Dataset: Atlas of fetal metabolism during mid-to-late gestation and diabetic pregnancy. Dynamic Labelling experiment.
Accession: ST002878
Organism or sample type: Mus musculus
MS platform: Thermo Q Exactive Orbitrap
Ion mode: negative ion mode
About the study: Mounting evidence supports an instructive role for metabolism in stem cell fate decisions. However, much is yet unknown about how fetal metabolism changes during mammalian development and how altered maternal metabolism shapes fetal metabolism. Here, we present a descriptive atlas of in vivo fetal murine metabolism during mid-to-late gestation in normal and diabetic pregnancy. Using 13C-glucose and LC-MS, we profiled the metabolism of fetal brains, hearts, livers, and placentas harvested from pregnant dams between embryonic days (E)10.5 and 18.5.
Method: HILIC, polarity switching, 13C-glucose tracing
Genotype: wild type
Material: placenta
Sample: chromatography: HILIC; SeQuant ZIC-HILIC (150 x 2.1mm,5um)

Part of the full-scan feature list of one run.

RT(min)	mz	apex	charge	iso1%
0.32	95.024	1.0e4	-	-
0.37	800.720	1.1e4	-	-
0.37	133.922	7.3e3	-	-
0.43	262.144	9.9e3	-	-
0.49	906.684	1.3e4	-	-
0.49	351.191	9.5e3	-	-
0.54	555.805	1.2e4	-	-
0.54	767.733	1.1e4	-	-
0.54	820.716	9.8e3	-	-
0.54	129.999	9.7e3	-	-
0.54	124.050	9.7e3	-	-
0.60	608.787	1.6e4	-	-
0.60	774.725	9.3e3	-	-
0.60	403.851	8.7e3	-	-
0.60	243.086	7.5e3	-	-
0.65	410.819	1.2e4	-	-
0.65	191.922	1.0e4	-	-
0.65	159.101	8.2e3	-	-
0.71	286.890	1.2e5	-	-
0.71	352.861	1.1e5	-	-
0.71	196.064	3.7e4	-	-
0.71	354.858	3.7e4	-	-
0.71	118.950	2.7e4	-	-
0.71	776.717	1.9e4	-	-
0.71	816.708	1.7e4	-	-
0.71	158.943	1.5e4	-	-
0.71	417.178	1.4e4	-	-
0.71	329.976	1.2e4	-	-
0.71	304.855	1.1e4	-	-
0.71	588.791	8.7e3	-	-
0.71	85.958	8.6e3	-	-
0.71	241.144	6.9e3	-	-
0.71	988.645	6.5e3	-	-
0.76	180.925	1.1e5	-	-
0.76	458.825	6.2e4	-	-
0.76	498.817	4.1e4	-	-
0.76	295.890	3.3e4	-	-
0.76	189.925	3.1e4	-	-
0.76	83.961	2.5e4	-	-
0.76	401.854	2.1e4	-	-
0.76	710.745	2.0e4	-	-
0.76	220.917	2.0e4	-	-
0.76	335.882	1.9e4	-	-
0.76	76.957	1.3e4	-	-
0.76	140.932	1.3e4	-	-
0.76	369.968	1.2e4	-	-
0.76	297.887	1.1e4	-	-
0.76	435.940	1.1e4	-	-
0.76	96.968	1.0e4	-	-
0.76	198.891	1.0e4	-	-
0.76	882.682	8.2e3	-	-
0.82	392.853	8.9e4	-	-
0.82	246.056	7.6e4	-	-
0.82	248.894	6.6e4	-	-
0.82	288.887	3.8e4	-	-
0.82	92.927	3.0e4	-	-
0.82	460.822	2.2e4	-	-
0.82	714.751	1.8e4	1	66
0.82	670.753	1.6e4	-	-
0.82	604.781	1.6e4	-	-
0.82	344.848	1.1e4	-	-
0.82	189.076	1.0e4	-	-
0.82	441.846	9.3e3	-	-
0.82	240.881	8.5e3	-	-
0.82	182.930	8.1e3	-	-
0.87	182.922	4.1e4	-	-
0.87	248.053	2.9e4	-	-
0.87	394.850	2.9e4	-	-
0.87	564.788	2.6e4	-	-
0.87	74.960	2.3e4	-	-
0.87	94.924	2.1e4	-	-
0.87	224.012	1.9e4	-	-
0.87	238.884	1.3e4	-	-
0.87	227.056	1.3e4	-	-
0.87	500.814	1.3e4	-	-
0.87	475.932	1.2e4	-	-
0.87	229.918	1.1e4	-	-
0.87	566.786	9.8e3	-	-
0.87	306.853	7.3e3	-	-
0.93	82.040	1.0e4	-	-
0.93	120.947	1.0e4	-	-
0.93	223.133	9.8e3	-	-
0.93	237.090	9.3e3	-	-
0.93	207.138	7.6e3	-	-
0.93	221.117	7.6e3	-	-
0.93	541.904	7.3e3	-	-
0.99	99.956	9.2e3	-	-
0.99	116.034	7.9e3	-	-
0.99	465.854	7.5e3	-	-
0.99	187.133	6.7e3	-	-
1.04	547.826	9.2e3	-	-
1.04	560.314	8.9e3	-	-
1.10	166.046	2.6e4	-	-
1.10	121.039	7.2e3	-	-
1.10	381.026	6.6e3	-	-
1.15	726.745	1.1e4	-	-
1.15	686.774	9.2e3	-	-
1.15	126.933	8.7e3	-	-
1.15	351.889	7.6e3	-	-
1.21	169.052	1.0e4	-	-
